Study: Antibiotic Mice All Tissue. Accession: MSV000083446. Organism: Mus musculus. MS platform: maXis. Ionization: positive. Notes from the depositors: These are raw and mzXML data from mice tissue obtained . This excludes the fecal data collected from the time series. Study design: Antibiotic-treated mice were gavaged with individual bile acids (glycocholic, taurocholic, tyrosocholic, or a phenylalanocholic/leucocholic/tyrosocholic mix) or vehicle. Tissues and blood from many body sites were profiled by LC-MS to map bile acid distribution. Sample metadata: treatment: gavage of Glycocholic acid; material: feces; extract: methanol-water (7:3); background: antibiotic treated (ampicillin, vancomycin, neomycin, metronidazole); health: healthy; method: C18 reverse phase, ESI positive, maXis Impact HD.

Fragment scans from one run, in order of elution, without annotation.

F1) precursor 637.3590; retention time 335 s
picco 151.075: 100.0
picco 152.077: 15.7
picco 175.079: 18.8
picco 191.107: 89.0
picco 192.111: 14.2
picco 203.106: 16.6
picco 205.123: 28.8
picco 217.093: 14.9
picco 291.088: 14.9
picco 635.406: 32.2

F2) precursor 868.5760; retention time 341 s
picco 177.058: 4.3
picco 346.273: 5.8
picco 363.300: 39.8
picco 364.307: 11.7
picco 367.330: 8.2
picco 379.291: 3.2
picco 381.311: 100.0
picco 382.313: 16.6
picco 385.346: 6.8
picco 510.252: 3.9

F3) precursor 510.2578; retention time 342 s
picco 138.051: 18.1
picco 187.034: 10.6
picco 251.135: 17.7
picco 254.118: 20.2
picco 267.170: 8.1
picco 300.122: 38.4
picco 367.196: 33.1
picco 413.200: 77.6
picco 414.201: 8.6
picco 510.261: 100.0

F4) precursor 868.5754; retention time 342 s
picco 180.103: 4.2
picco 363.301: 43.8
picco 364.307: 16.1
picco 367.331: 9.8
picco 381.238: 5.0
picco 381.308: 100.0
picco 382.313: 25.2
picco 383.310: 9.2
picco 385.339: 13.6
picco 510.255: 8.0

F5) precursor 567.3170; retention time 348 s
picco 86.098: 7.8
picco 151.076: 19.3
picco 175.075: 4.3
picco 191.108: 8.1
picco 198.091: 51.2
picco 199.094: 5.8
picco 226.086: 100.0
picco 227.087: 12.4
picco 229.151: 5.1
picco 339.172: 9.6

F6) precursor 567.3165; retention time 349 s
picco 86.097: 5.2
picco 116.070: 9.7
picco 151.075: 21.3
picco 175.075: 6.7
picco 198.091: 77.4
picco 199.098: 12.1
picco 226.085: 100.0
picco 227.088: 13.8
picco 229.159: 4.5
picco 339.169: 11.6

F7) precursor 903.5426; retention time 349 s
picco 211.145: 3.0
picco 217.138: 4.4
picco 245.135: 4.4
picco 312.190: 4.1
picco 417.343: 4.0
picco 453.255: 4.2
picco 589.235: 5.3
picco 589.299: 100.0
picco 590.299: 32.8
picco 591.310: 10.6

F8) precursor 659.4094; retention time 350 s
picco 116.070: 7.3
picco 126.022: 11.2
picco 151.081: 6.6
picco 208.131: 5.8
picco 243.138: 6.1
picco 319.177: 7.1
picco 337.230: 6.5
picco 343.333: 5.6
picco 481.321: 9.9
picco 659.410: 100.0

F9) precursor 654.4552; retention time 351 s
picco 161.132: 8.1
picco 203.180: 10.4
picco 217.160: 19.5
picco 219.175: 6.1
picco 337.234: 100.0
picco 338.243: 23.4
picco 339.239: 7.7
picco 367.296: 8.3
picco 421.341: 6.9
picco 439.350: 12.2

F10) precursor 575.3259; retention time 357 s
picco 124.113: 8.3
picco 172.113: 13.7
picco 229.150: 9.7
picco 271.180: 100.0
picco 272.185: 21.6
picco 299.174: 41.0
picco 300.174: 11.4
picco 319.187: 18.8
picco 399.254: 21.0
picco 412.262: 8.6

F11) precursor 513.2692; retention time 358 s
picco 123.044: 71.9
picco 124.048: 12.6
picco 147.045: 54.0
picco 163.075: 8.8
picco 277.217: 21.8
picco 278.219: 11.4
picco 305.211: 100.0
picco 306.215: 13.5
picco 319.263: 9.3
picco 381.198: 13.0

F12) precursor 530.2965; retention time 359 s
picco 123.044: 51.4
picco 124.048: 9.3
picco 159.030: 6.8
picco 277.216: 16.3
picco 278.220: 8.4
picco 305.211: 100.0
picco 306.213: 23.6
picco 307.215: 10.0
picco 329.209: 8.3
picco 337.242: 19.6

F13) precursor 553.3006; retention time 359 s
picco 107.087: 8.8
picco 141.013: 10.4
picco 151.076: 100.0
picco 152.079: 24.2
picco 175.074: 25.1
picco 191.108: 28.7
picco 205.123: 12.0
picco 217.084: 13.3
picco 309.096: 6.9
picco 442.269: 8.8

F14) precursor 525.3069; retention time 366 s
picco 116.070: 4.8
picco 123.046: 3.7
picco 184.075: 100.0
picco 184.116: 3.2
picco 185.078: 12.7
picco 235.093: 3.5
picco 269.166: 34.9
picco 297.162: 10.0
picco 310.277: 3.8
picco 525.306: 3.7

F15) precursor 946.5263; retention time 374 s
picco 229.155: 44.3
picco 263.139: 100.0
picco 315.168: 50.9
picco 412.223: 50.4
picco 462.238: 91.9
picco 525.306: 53.9
picco 569.333: 67.3
picco 577.301: 83.1
picco 716.401: 63.2
picco 831.464: 52.8

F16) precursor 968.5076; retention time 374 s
picco 120.081: 3.7
picco 133.058: 7.7
picco 279.232: 3.6
picco 313.269: 3.7
picco 400.288: 6.0
picco 401.281: 4.6
picco 583.253: 3.7
picco 871.472: 3.7
picco 924.506: 5.0
picco 968.509: 100.0

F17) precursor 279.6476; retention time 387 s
picco 104.108: 34.6
picco 112.991: 20.3
picco 131.002: 11.6
picco 136.929: 10.9
picco 149.012: 13.3
picco 154.940: 22.2
picco 184.073: 100.0
picco 190.961: 10.7
picco 198.971: 16.9
picco 216.977: 32.4

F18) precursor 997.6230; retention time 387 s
picco 104.107: 11.9
picco 184.074: 10.1
picco 478.328: 7.2
picco 482.328: 5.0
picco 483.243: 3.5
picco 520.341: 100.0
picco 521.342: 27.9
picco 522.343: 4.6
picco 542.326: 14.7
picco 543.316: 8.2

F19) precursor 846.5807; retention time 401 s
picco 104.107: 38.4
picco 184.071: 2.3
picco 459.170: 2.0
picco 459.247: 26.5
picco 460.252: 4.8
picco 496.335: 2.4
picco 518.320: 100.0
picco 519.258: 2.3
picco 519.331: 25.5
picco 520.328: 7.1

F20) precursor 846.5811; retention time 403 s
picco 86.097: 3.5
picco 104.106: 32.5
picco 184.066: 2.1
picco 459.246: 38.3
picco 460.249: 7.6
picco 496.339: 2.8
picco 518.322: 100.0
picco 519.322: 31.0
picco 520.324: 6.5
picco 740.349: 2.0

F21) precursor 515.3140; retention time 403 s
picco 86.094: 2.3
picco 104.107: 35.7
picco 146.983: 6.8
picco 263.238: 1.3
picco 313.275: 6.9
picco 415.224: 1.2
picco 430.357: 1.4
picco 459.248: 100.0
picco 460.252: 5.4
picco 478.330: 1.8

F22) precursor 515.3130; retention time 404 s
picco 86.096: 3.4
picco 104.107: 45.8
picco 146.981: 5.2
picco 176.987: 1.8
picco 313.273: 6.5
picco 340.289: 2.1
picco 459.149: 2.2
picco 459.247: 100.0
picco 460.250: 6.9
picco 478.334: 2.0

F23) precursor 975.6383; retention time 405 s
picco 104.107: 8.4
picco 184.072: 20.0
picco 353.266: 3.9
picco 393.268: 7.2
picco 394.268: 8.9
picco 438.296: 4.3
picco 496.339: 100.0
picco 497.338: 24.1
picco 498.343: 5.2
picco 518.322: 7.4

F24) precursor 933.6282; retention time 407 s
picco 104.108: 6.0
picco 177.054: 3.6
picco 184.072: 20.8
picco 438.295: 6.2
picco 439.301: 4.0
picco 478.329: 3.6
picco 496.339: 100.0
picco 497.336: 21.9
picco 498.341: 3.8
picco 499.358: 3.9

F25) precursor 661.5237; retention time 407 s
picco 109.100: 5.2
picco 121.101: 4.7
picco 123.116: 7.2
picco 243.205: 6.4
picco 261.223: 25.3
picco 279.232: 100.0
picco 280.235: 18.7
picco 297.242: 18.9
picco 298.249: 6.1
picco 329.266: 6.3

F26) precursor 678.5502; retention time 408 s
picco 109.100: 6.8
picco 187.130: 11.4
picco 211.171: 8.1
picco 223.149: 6.8
picco 261.218: 21.5
picco 279.232: 100.0
picco 280.236: 32.7
picco 297.241: 34.1
picco 676.437: 7.8
picco 676.492: 7.4

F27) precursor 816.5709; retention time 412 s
picco 104.107: 66.9
picco 184.073: 7.3
picco 459.244: 6.9
picco 485.209: 8.0
picco 485.269: 33.0
picco 486.266: 8.3
picco 518.323: 19.5
picco 544.336: 100.0
picco 545.340: 22.5
picco 546.339: 8.1

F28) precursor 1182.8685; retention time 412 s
picco 104.108: 6.3
picco 346.165: 4.9
picco 502.320: 6.1
picco 518.315: 8.1
picco 522.356: 100.0
picco 523.286: 5.4
picco 523.362: 27.0
picco 524.375: 9.0
picco 544.348: 27.0
picco 545.328: 8.0

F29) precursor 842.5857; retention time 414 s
picco 86.095: 1.4
picco 104.107: 32.8
picco 146.981: 1.3
picco 263.140: 1.3
picco 485.264: 41.0
picco 486.265: 7.3
picco 522.363: 2.2
picco 544.337: 100.0
picco 545.341: 28.9
picco 546.340: 7.1

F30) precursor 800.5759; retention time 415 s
picco 104.107: 27.5
picco 151.148: 3.4
picco 165.093: 4.8
picco 184.074: 6.7
picco 260.184: 3.3
picco 443.254: 31.3
picco 444.256: 9.7
picco 502.324: 100.0
picco 503.330: 25.5
picco 504.337: 8.5

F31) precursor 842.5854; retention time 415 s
picco 104.106: 35.4
picco 184.071: 5.2
picco 351.252: 4.0
picco 485.261: 24.4
picco 486.281: 6.6
picco 542.310: 6.2
picco 544.335: 100.0
picco 545.337: 31.3
picco 546.352: 7.4
picco 547.359: 4.1

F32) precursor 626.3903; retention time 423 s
picco 130.046: 18.6
picco 137.060: 53.9
picco 161.061: 29.4
picco 177.090: 100.0
picco 178.095: 24.4
picco 191.105: 24.1
picco 199.022: 19.0
picco 277.072: 24.3
picco 415.321: 26.5
picco 623.031: 45.8

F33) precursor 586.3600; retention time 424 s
picco 123.044: 99.9
picco 124.048: 17.6
picco 147.044: 12.2
picco 189.056: 21.9
picco 317.209: 16.0
picco 361.272: 100.0
picco 362.274: 29.8
picco 375.325: 37.1
picco 393.329: 14.5
picco 458.339: 12.4

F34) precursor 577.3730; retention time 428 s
picco 137.060: 100.0
picco 161.058: 22.3
picco 163.075: 16.0
picco 177.091: 56.7
picco 189.092: 5.9
picco 191.107: 25.4
picco 202.060: 7.6
picco 203.069: 13.4
picco 233.080: 18.2
picco 467.355: 5.9

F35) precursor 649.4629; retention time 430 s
picco 139.123: 5.4
picco 163.109: 4.5
picco 167.098: 4.8
picco 335.223: 13.2
picco 337.230: 8.7
picco 471.303: 7.0
picco 471.342: 5.1
picco 647.406: 5.3
picco 647.447: 4.6
picco 649.465: 100.0

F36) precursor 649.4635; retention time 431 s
picco 151.149: 7.7
picco 215.180: 7.7
picco 249.173: 10.2
picco 271.182: 9.3
picco 278.221: 10.2
picco 309.246: 8.1
picco 335.217: 14.1
picco 470.334: 14.1
picco 471.348: 15.7
picco 649.465: 100.0

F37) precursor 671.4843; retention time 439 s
picco 109.100: 4.6
picco 151.071: 3.6
picco 252.196: 3.5
picco 259.199: 2.6
picco 317.223: 2.8
picco 319.224: 100.0
picco 320.225: 25.3
picco 375.191: 3.4
picco 375.251: 35.7
picco 376.254: 10.3

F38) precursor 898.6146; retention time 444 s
picco 104.107: 28.8
picco 105.111: 3.0
picco 244.125: 1.7
picco 372.308: 2.6
picco 487.278: 22.1
picco 488.281: 4.4
picco 546.354: 100.0
picco 547.208: 1.5
picco 547.356: 24.3
picco 548.361: 3.7

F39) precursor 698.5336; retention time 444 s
picco 306.269: 3.7
picco 346.272: 100.0
picco 347.221: 22.1
picco 347.275: 20.9
picco 348.219: 3.6
picco 348.280: 3.8
picco 363.210: 3.5
picco 375.248: 18.0
picco 376.251: 8.4
picco 695.500: 4.4

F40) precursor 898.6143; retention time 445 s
picco 86.098: 3.8
picco 104.105: 14.8
picco 229.159: 3.2
picco 487.278: 22.6
picco 488.279: 4.7
picco 545.312: 3.0
picco 546.353: 100.0
picco 547.356: 34.5
picco 548.359: 5.0
picco 894.570: 2.2

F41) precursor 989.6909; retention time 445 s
picco 104.108: 10.4
picco 184.075: 9.3
picco 279.232: 4.4
picco 466.321: 2.2
picco 506.356: 4.0
picco 507.368: 2.9
picco 524.373: 100.0
picco 525.376: 31.9
picco 526.380: 5.9
picco 546.355: 2.6

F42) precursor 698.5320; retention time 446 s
picco 204.103: 11.6
picco 291.196: 6.0
picco 346.230: 16.7
picco 346.272: 100.0
picco 347.218: 15.1
picco 347.278: 16.4
picco 375.254: 16.2
picco 554.437: 25.6
picco 555.429: 7.9
picco 696.502: 11.2

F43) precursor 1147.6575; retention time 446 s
picco 103.913: 6.2
picco 104.107: 4.5
picco 184.069: 9.6
picco 487.264: 4.6
picco 524.297: 6.2
picco 524.369: 100.0
picco 525.373: 22.7
picco 526.371: 5.0
picco 529.166: 4.8
picco 546.349: 21.0

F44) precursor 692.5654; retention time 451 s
picco 147.115: 4.9
picco 165.128: 4.7
picco 209.156: 8.1
picco 243.211: 8.3
picco 261.222: 19.6
picco 279.233: 100.0
picco 280.235: 12.2
picco 297.242: 15.8
picco 298.245: 8.2
picco 329.269: 12.6

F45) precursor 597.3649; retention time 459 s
picco 123.044: 73.9
picco 124.047: 14.2
picco 147.045: 27.5
picco 161.061: 12.0
picco 189.051: 12.0
picco 307.225: 11.6
picco 362.309: 16.7
picco 389.306: 100.0
picco 390.308: 22.5
picco 595.453: 18.4

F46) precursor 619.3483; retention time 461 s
picco 165.092: 16.4
picco 175.148: 14.7
picco 393.976: 30.9
picco 443.311: 27.8
picco 443.358: 17.5
picco 455.980: 21.9
picco 475.995: 26.3
picco 477.987: 62.7
picco 540.006: 100.0
picco 558.011: 18.9

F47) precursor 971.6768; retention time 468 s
picco 199.022: 100.0
picco 200.023: 6.7
picco 337.274: 9.3
picco 377.263: 27.2
picco 379.287: 4.6
picco 384.363: 5.2
picco 459.380: 5.3
picco 617.403: 45.0
picco 618.405: 24.4
picco 619.402: 5.5

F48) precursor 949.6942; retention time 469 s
picco 111.121: 7.7
picco 244.133: 8.9
picco 245.222: 7.7
picco 263.234: 14.6
picco 299.268: 8.1
picco 337.270: 11.4
picco 377.262: 10.9
picco 383.368: 100.0
picco 384.369: 40.5
picco 401.380: 12.0

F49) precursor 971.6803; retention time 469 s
picco 199.020: 100.0
picco 200.021: 7.8
picco 263.242: 10.1
picco 295.222: 7.1
picco 314.242: 6.9
picco 377.267: 37.1
picco 459.383: 8.8
picco 617.334: 9.2
picco 617.408: 49.5
picco 618.406: 16.9

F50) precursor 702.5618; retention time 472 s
picco 184.072: 5.1
picco 347.196: 2.0
picco 347.252: 2.8
picco 348.204: 2.9
picco 348.288: 100.0
picco 349.289: 27.9
picco 377.265: 42.4
picco 378.270: 9.3
picco 379.264: 2.3
picco 556.457: 1.9

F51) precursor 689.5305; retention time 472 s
picco 331.225: 7.8
picco 332.228: 5.5
picco 333.159: 1.4
picco 335.256: 23.4
picco 336.260: 4.7
picco 337.263: 2.1
picco 377.199: 2.4
picco 377.266: 100.0
picco 378.269: 19.1
picco 379.270: 2.8

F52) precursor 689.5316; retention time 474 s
picco 188.113: 1.9
picco 331.224: 4.4
picco 333.239: 2.9
picco 335.256: 22.6
picco 336.257: 6.5
picco 337.267: 2.8
picco 347.229: 1.8
picco 377.267: 100.0
picco 378.266: 17.2
picco 379.276: 2.1

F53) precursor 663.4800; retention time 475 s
picco 221.194: 6.8
picco 337.236: 10.4
picco 339.246: 7.7
picco 348.293: 24.0
picco 349.235: 11.9
picco 349.285: 5.8
picco 660.451: 6.1
picco 661.407: 10.0
picco 661.450: 9.7
picco 663.481: 100.0

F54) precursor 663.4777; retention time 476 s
picco 124.125: 9.2
picco 137.130: 7.8
picco 279.231: 7.5
picco 307.231: 7.4
picco 331.234: 9.5
picco 335.257: 11.8
picco 348.292: 18.5
picco 349.235: 16.2
picco 661.453: 14.0
picco 663.481: 100.0

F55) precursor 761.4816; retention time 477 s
picco 184.073: 8.3
picco 377.261: 2.6
picco 378.280: 1.2
picco 403.282: 3.4
picco 646.422: 1.2
picco 664.433: 7.9
picco 717.469: 1.7
picco 718.452: 1.4
picco 759.487: 1.1
picco 761.484: 100.0

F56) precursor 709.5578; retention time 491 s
picco 155.111: 3.1
picco 255.119: 2.2
picco 351.244: 3.1
picco 353.264: 100.0
picco 354.268: 22.2
picco 355.278: 2.7
picco 356.268: 2.2
picco 377.268: 3.5
picco 379.281: 88.1
picco 380.285: 22.7

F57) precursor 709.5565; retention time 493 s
picco 195.119: 3.0
picco 349.216: 4.0
picco 353.204: 4.9
picco 353.267: 100.0
picco 354.268: 25.3
picco 355.270: 4.1
picco 379.230: 5.4
picco 379.279: 74.2
picco 380.286: 9.7
picco 381.288: 7.3

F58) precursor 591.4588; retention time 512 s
picco 129.098: 2.8
picco 179.068: 3.0
picco 279.165: 2.5
picco 293.177: 3.5
picco 293.208: 41.6
picco 294.214: 8.0
picco 321.239: 42.5
picco 322.243: 8.6
picco 571.342: 2.6
picco 591.461: 100.0

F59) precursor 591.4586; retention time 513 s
picco 107.088: 2.2
picco 293.208: 24.2
picco 294.218: 3.1
picco 295.213: 1.9
picco 321.240: 21.9
picco 322.247: 3.1
picco 323.248: 2.5
picco 533.247: 4.9
picco 565.275: 1.9
picco 591.458: 100.0

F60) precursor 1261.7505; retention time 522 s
picco 96.044: 2.6
picco 144.065: 3.7
picco 179.140: 2.5
picco 186.075: 11.1
picco 204.087: 13.3
picco 222.108: 2.0
picco 366.139: 100.0
picco 367.142: 19.1
picco 368.137: 2.5
picco 1011.468: 2.2
